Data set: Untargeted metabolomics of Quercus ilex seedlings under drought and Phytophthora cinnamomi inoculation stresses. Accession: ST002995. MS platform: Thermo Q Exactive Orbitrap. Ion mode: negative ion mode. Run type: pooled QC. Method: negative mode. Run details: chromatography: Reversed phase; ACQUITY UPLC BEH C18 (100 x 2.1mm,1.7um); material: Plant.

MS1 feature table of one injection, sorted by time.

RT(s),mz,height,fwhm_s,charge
492,669.3847,9.4e5,4,1
493,909.4461,1.5e6,4,1
493,173.1181,7.1e5,4,-
493,565.2859,7.1e5,3,-
493,671.4007,5.8e5,5,1
493,248.9467,5.2e5,17,-
494,554.3622,8.4e5,6,-
494,621.3465,6.7e5,6,-
494,849.1644,5.7e5,7,1
494,719.3136,5.1e5,3,-
494,896.1733,4.9e5,7,1
495,443.2283,2.0e6,7,1
495,477.2126,1.1e6,3,-
496,405.2854,3.4e6,4,1
496,559.2754,3.0e6,5,1
496,118.9266,7.4e5,42,-
496,216.0129,5.6e5,45,-
496,627.2624,5.3e5,6,1
496,144.9232,1.9e6,91,-
496,695.4006,1.7e6,4,1
496,89.0243,1.4e6,59,-
496,473.2729,9.2e5,4,-
497,711.3956,2.5e6,3,1
497,779.3830,6.7e5,3,1
498,601.3226,1.3e6,4,1
498,216.9282,9.4e5,91,-
498,575.2702,6.1e5,20,1
499,117.9285,2.7e6,5,-
499,811.1874,5.2e5,4,1
500,399.2359,1.7e6,3,-
500,467.2236,5.1e5,3,-
501,553.3591,2.9e6,5,1
501,895.1700,1.3e6,4,-
501,621.3466,6.4e5,5,1
501,595.2756,6.3e5,7,1
501,693.3848,5.0e6,4,1
501,761.3727,2.2e6,4,1
501,229.1443,8.6e5,3,-
501,619.3311,7.2e5,4,1
501,552.3466,6.0e5,6,-
501,641.2598,5.3e5,4,1
502,781.3468,2.0e6,4,1
502,579.3019,1.8e6,9,1
502,747.3722,1.2e6,4,1
502,397.2203,1.1e6,4,1
502,113.0249,8.5e5,2,-
502,77.2695,8.4e5,3,-
502,685.3723,7.7e5,4,1
502,831.3757,7.3e5,4,1
502,355.2487,6.4e5,9,-
502,77.2682,6.4e5,4,-
503,327.2173,9.5e5,4,-
503,207.1389,9.4e5,4,-
504,405.2854,3.7e6,4,1
504,473.2729,1.1e6,4,-
504,481.1713,7.4e5,3,-
504,463.1610,7.2e5,3,-
504,239.0596,4.9e5,17,-
505,114.9339,1.2e6,207,-
505,535.2387,1.0e6,4,1
505,483.2445,8.3e5,4,-
505,839.1822,6.8e5,5,1
506,78.9589,2.0e6,8,-
506,297.0467,5.5e5,20,-
507,447.2599,1.0e6,4,1
507,317.1425,4.8e5,3,-
508,117.9285,2.7e6,11,-
508,307.1912,7.1e5,3,-
509,553.3590,3.3e6,5,1
509,239.1287,3.2e6,4,1
509,227.1651,2.4e6,4,1
509,144.9232,2.3e6,5,-
509,621.3467,8.2e5,5,1
509,284.9156,6.2e5,75,-
509,195.1388,5.8e5,2,-
509,599.3069,5.3e5,4,-
509,307.1160,5.2e5,3,-
509,445.2441,2.5e6,4,1
509,857.4537,1.2e6,3,1
511,577.2861,3.9e6,5,1
511,645.2739,6.2e5,5,1
512,115.9205,4.7e6,9,-
512,287.2226,2.9e6,4,1
512,144.9232,2.3e6,3,-
512,603.2442,5.6e5,4,-
513,389.2906,1.4e6,7,-
513,112.8190,8.3e5,16,-
513,579.3023,7.7e5,7,-
514,102.9567,1.0e6,77,-
514,78.9589,2.0e6,13,-
515,112.9814,2.9e6,27,-
515,619.3308,1.3e6,4,1
515,99.9256,9.2e5,92,-
515,857.4535,7.8e5,3,-
515,839.1822,7.0e5,3,1
516,559.2755,1.7e6,4,1
516,281.1391,6.0e5,3,-
516,363.2749,4.9e5,6,-
516,210.0771,4.7e5,3,-
517,357.2643,2.2e6,5,1
